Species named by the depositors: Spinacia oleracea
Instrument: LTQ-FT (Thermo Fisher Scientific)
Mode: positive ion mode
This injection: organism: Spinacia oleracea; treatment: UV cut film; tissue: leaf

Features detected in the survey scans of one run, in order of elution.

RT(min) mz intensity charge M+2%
42.19 394.882 1.1e4 - -
42.19 460.696 9.3e3 - -
42.22 425.258 9.4e3 - -
42.28 308.001 1.5e4 - -
42.31 504.309 1.4e4 - -
42.34 1105.649 9.1e3 - -
42.34 921.381 8.7e3 - -
42.37 691.043 1.5e4 - -
42.37 614.263 1.5e4 - -
42.37 552.838 1.4e4 - -
42.37 789.758 1.3e4 - -
42.37 394.890 1.0e4 - -
42.37 1382.044 8.2e3 - -
42.44 551.854 1.0e4 - -
42.47 309.998 1.7e4 - -
42.47 614.242 1.0e4 - -
42.47 812.419 9.7e3 - -
42.47 552.820 7.9e3 - -
42.50 449.267 1.5e4 - -
42.53 614.286 1.4e4 - -
42.56 691.067 1.4e4 - -
42.56 745.503 1.3e4 - -
42.56 552.856 1.2e4 - -
42.59 789.782 8.8e3 - -
42.65 236.183 1.5e4 - -
42.67 502.573 1.1e4 - -
42.67 921.371 1.0e4 - -
42.67 394.878 1.0e4 - -
42.70 308.001 1.7e4 - -
42.70 552.830 1.4e4 - -
42.70 460.692 1.1e4 - -
42.70 425.256 9.5e3 - -
42.70 541.616 8.9e3 - -
42.73 236.184 2.5e4 - -
42.73 1037.563 1.6e4 2 -
42.76 151.433 2.4e4 3 -
42.76 1360.870 1.8e4 1 -
42.76 614.273 1.3e4 - -
42.76 227.149 1.3e4 2 -
42.76 552.846 1.1e4 - -
42.76 1062.570 1.1e4 1 28
42.76 789.769 1.0e4 - -
42.79 1382.030 9.7e3 - -
42.79 394.887 9.0e3 - -
42.82 614.257 1.7e4 - -
42.82 789.755 1.4e4 - -
42.82 460.699 8.3e3 - -
42.82 425.261 8.1e3 - -
42.84 811.920 2.7e4 - -
42.84 691.039 1.7e4 - -
42.84 1037.062 1.3e4 - -
42.84 502.582 8.7e3 - -
42.87 368.562 8.1e3 - -
42.90 394.881 8.9e3 - -
42.96 308.001 1.6e4 - -
42.96 502.596 8.5e3 - -
42.96 921.407 8.4e3 - -
42.99 691.025 1.5e4 - -
42.99 614.245 1.5e4 - -
42.99 552.823 1.2e4 - -
42.99 381.036 9.4e3 - -
42.99 502.567 9.3e3 - -
42.99 425.252 8.8e3 - -
43.02 691.055 1.3e4 - -
43.04 552.847 1.0e4 - -
43.07 522.347 1.2e4 - -
43.10 480.309 1.4e4 1 -
43.10 552.839 1.1e4 - -
43.10 425.265 8.5e3 - -
43.13 691.067 1.6e4 - -
43.13 614.283 1.4e4 - -
43.13 552.854 1.2e4 - -
43.13 394.900 9.6e3 - -
43.13 425.275 9.4e3 - -
43.13 614.291 8.6e3 - -
43.15 1128.618 2.8e4 1 22
43.15 551.855 9.5e3 - -
43.15 173.450 9.2e3 - -
43.15 1105.708 8.3e3 - -
43.18 1039.677 1.9e4 1 18
43.18 260.170 1.5e4 2 -
43.20 460.703 7.9e3 - -
43.26 614.256 1.8e4 - -
43.26 691.028 1.8e4 - -
43.26 789.744 1.4e4 - -
43.26 394.884 1.3e4 - -
43.26 425.257 1.3e4 - -
43.26 460.695 1.1e4 - -
43.28 691.013 1.4e4 - -
43.28 614.235 1.4e4 - -
43.28 789.725 1.0e4 - -
43.28 552.814 1.0e4 - -
43.28 394.868 9.0e3 - -
43.28 502.560 8.7e3 - -
43.31 308.001 1.8e4 - -
43.31 309.998 1.7e4 - -
43.31 1382.024 9.4e3 - -
43.34 236.184 2.1e4 - -
43.34 551.353 1.5e4 1 -
43.34 614.244 1.3e4 - -
43.34 921.367 1.1e4 - -
43.34 394.872 8.0e3 - -
43.37 1105.637 9.6e3 - -
43.43 350.117 2.2e4 - -
43.43 381.036 9.4e3 - -
43.46 695.467 1.1e4 - -
43.49 541.282 2.7e4 - -
43.52 789.733 1.1e4 - -
43.64 236.184 2.1e4 - -
43.64 614.277 1.5e4 - -
43.64 552.849 1.2e4 - -
43.64 394.897 8.9e3 - -
43.67 1105.631 8.4e3 - -
43.73 614.236 1.2e4 - -
43.73 552.815 9.1e3 - -
43.73 789.728 8.2e3 - -
43.77 236.184 2.1e4 - -
43.80 614.246 1.3e4 - -
43.80 502.565 8.9e3 - -
43.83 236.184 2.0e4 - -
43.83 309.998 1.7e4 - -
43.83 789.747 1.2e4 - -
43.86 552.830 1.3e4 - -
43.86 394.883 1.0e4 - -
43.86 921.366 8.9e3 - -
43.86 425.257 8.8e3 - -
43.92 517.338 1.4e4 - -
43.95 691.048 1.5e4 - -
43.95 614.265 1.5e4 - -
43.95 552.839 1.3e4 - -
43.95 394.889 1.1e4 - -
43.95 1105.651 1.0e4 - -
43.95 502.583 9.8e3 - -
43.95 534.365 9.5e3 - -
43.95 425.264 9.1e3 - -
43.95 460.702 8.4e3 - -
43.98 350.117 2.1e4 - -
43.98 1382.048 8.8e3 - -
44.01 614.239 1.3e4 - -
44.01 394.871 9.3e3 - -
44.04 447.251 1.4e4 1 -
44.10 691.040 1.6e4 - -
44.10 789.759 1.2e4 - -
44.13 394.884 9.2e3 - -
44.16 236.184 2.1e4 - -
44.16 394.876 9.3e3 - -
44.20 614.248 1.3e4 - -
44.23 812.420 8.8e3 - -
44.26 309.998 1.8e4 - -
44.26 551.854 9.1e3 - -
44.29 716.560 2.6e4 - -
44.29 691.005 1.2e4 - -
44.29 614.229 1.1e4 - -
44.29 381.036 1.1e4 - -
44.29 789.718 8.7e3 - -
44.29 425.237 8.1e3 - -
44.33 502.562 8.3e3 - -
44.36 425.257 8.5e3 - -
44.36 541.617 8.4e3 - -
44.39 691.019 1.5e4 - -
44.39 789.748 1.1e4 - -
44.39 394.880 9.7e3 - -
44.39 1105.616 9.1e3 - -
44.39 921.353 8.7e3 - -
44.45 308.001 1.7e4 - -
44.52 350.117 2.3e4 - -
44.52 236.184 1.9e4 - -
44.52 425.232 8.9e3 - -
44.55 552.811 1.4e4 - -
44.55 394.868 1.2e4 - -
44.55 460.677 1.0e4 - -
44.55 425.241 1.0e4 - -
44.58 690.990 1.5e4 - -
44.58 614.215 1.4e4 - -
44.58 552.792 1.3e4 - -
44.58 789.695 1.1e4 - -
44.58 502.543 8.8e3 - -
44.58 1322.830 8.6e3 - -
44.71 236.184 2.0e4 - -
44.74 502.555 9.7e3 - -
44.77 614.227 1.6e4 - -
44.80 614.240 1.6e4 - -
44.80 394.872 1.2e4 - -
44.80 368.548 9.0e3 - -
44.83 747.506 1.8e4 1 -
44.83 552.802 1.5e4 - -
44.83 394.862 1.1e4 - -
44.83 502.548 1.0e4 - -
44.83 729.495 9.8e3 - -
44.83 460.670 9.6e3 - -
44.83 425.234 9.4e3 - -
44.83 921.320 9.3e3 - -
44.83 368.539 8.4e3 - -
44.87 468.309 1.5e4 1 -
44.87 614.210 1.4e4 - -
44.90 236.184 2.1e4 - -
44.90 394.856 8.4e3 - -
44.96 309.998 2.0e4 - -
45.00 541.282 2.4e4 - -
45.00 691.023 1.7e4 - -
